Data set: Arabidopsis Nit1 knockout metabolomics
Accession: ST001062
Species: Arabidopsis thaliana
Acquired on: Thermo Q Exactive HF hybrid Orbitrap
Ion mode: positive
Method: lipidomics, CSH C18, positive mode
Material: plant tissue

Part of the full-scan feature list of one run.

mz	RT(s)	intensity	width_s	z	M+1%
767.5075	268	6.7e5	2	1	55
762.5538	268	2.4e6	3	1	51
159.0305	268	6.9e5	12	-	-
247.1668	268	4.7e5	11	-	-
715.5109	268	1.6e6	9	-	-
561.4880	268	1.0e6	3	1	40
750.5303	268	9.3e5	5	1	42
531.4082	268	8.8e5	3	1	33
156.1133	268	7.2e5	11	-	-
395.3312	269	7.7e5	3	1	28
242.1209	269	5.3e5	12	-	-
714.5515	270	6.9e5	3	1	51
788.5466	270	6.3e5	5	-	-
872.6022	270	3.9e6	3	1	58
726.5076	270	3.7e6	4	1	48
906.6170	270	1.6e6	3	1	53
881.5226	270	1.3e6	2	1	73
543.4927	270	5.7e5	2	1	45
698.5003	270	5.4e5	2	1	28
424.7939	271	1.6e6	3	2	77
447.3473	271	7.0e5	3	-	-
143.8768	271	6.0e5	3	-	-
791.5545	271	5.4e5	3	-	-
304.2098	271	4.9e5	3	-	-
397.3469	271	4.8e6	3	1	28
786.5041	271	3.7e6	3	1	54
812.5809	271	2.2e6	3	1	42
591.4990	271	2.2e6	3	1	42
970.6472	271	1.5e6	3	1	59
701.4950	271	1.4e6	3	-	-
232.1198	271	1.2e6	12	-	-
760.5661	271	1.1e6	3	-	-
444.4202	271	1.1e6	3	-	-
806.5767	271	1.1e6	3	1	46
191.1325	271	1.1e6	3	-	-
429.3732	271	1.1e6	3	1	29
143.8732	271	9.3e5	3	-	-
599.5042	271	8.2e5	8	-	-
403.7705	271	8.2e5	4	-	-
816.6509	271	7.1e5	3	1	62
406.7939	271	7.0e5	3	2	67
686.1834	271	6.9e5	3	-	-
761.5459	271	6.5e5	2	-	-
409.3833	271	6.5e5	3	1	18
191.1380	271	6.3e5	3	-	-
834.6224	271	5.9e5	3	-	-
903.4896	271	5.9e5	3	-	-
626.5368	271	5.8e5	3	1	43
191.0705	271	5.5e5	3	-	-
789.5489	271	5.4e5	5	-	-
807.5370	271	5.0e5	3	-	-
533.4721	271	4.8e5	2	-	-
191.3834	271	4.8e5	3	-	-
785.4691	271	4.6e5	2	-	-
569.4350	271	4.5e5	4	-	-
697.4811	271	4.4e5	7	-	-
445.3680	271	4.3e5	3	-	-
784.5556	271	4.1e6	3	1	48
861.5503	271	2.1e6	3	-	-
163.1330	271	1.7e6	16	-	-
734.5802	271	1.2e6	3	1	50
214.1021	271	1.2e6	10	-	-
909.4998	271	9.9e5	2	1	64
627.4403	271	8.7e5	3	-	-
350.2546	271	7.7e5	11	-	-
434.3629	271	5.5e5	2	-	-
171.1493	271	5.4e5	10	-	-
436.3423	272	4.3e5	2	-	-
796.5956	272	2.8e6	2	1	45
417.3367	272	2.1e6	3	1	29
774.5631	272	9.6e5	2	1	58
938.5934	272	8.9e5	2	-	-
806.5330	272	7.8e5	4	-	-
603.5256	272	5.9e5	3	-	-
780.5173	272	5.4e5	3	-	-
568.5103	272	4.9e5	3	-	-
718.5391	273	1.7e6	3	1	47
217.0888	273	1.1e6	19	-	-
751.5347	273	6.9e5	2	-	-
233.1123	273	5.6e5	3	-	-
404.2718	273	5.0e5	3	-	-
925.5297	273	4.7e5	2	-	-
307.2272	273	4.3e5	2	-	-
563.4676	273	2.4e6	3	1	34
385.3462	273	7.3e5	2	-	-
571.4723	274	3.5e6	3	1	47
337.2739	274	3.2e6	3	1	24
309.2423	274	2.6e6	3	-	-
192.1370	274	1.8e6	3	-	-
192.1425	274	1.1e6	2	-	-
192.3879	274	9.0e5	2	-	-
731.9409	274	8.2e5	2	-	-
192.3931	274	5.4e5	3	-	-
189.6365	274	2.3e6	3	-	-
757.1798	274	5.2e5	2	-	-
184.0735	275	4.7e6	5	-	-
756.6822	276	3.5e6	4	-	-
782.9624	276	1.8e6	4	-	-
233.1606	276	1.7e6	3	-	-
233.4048	276	1.3e6	3	-	-
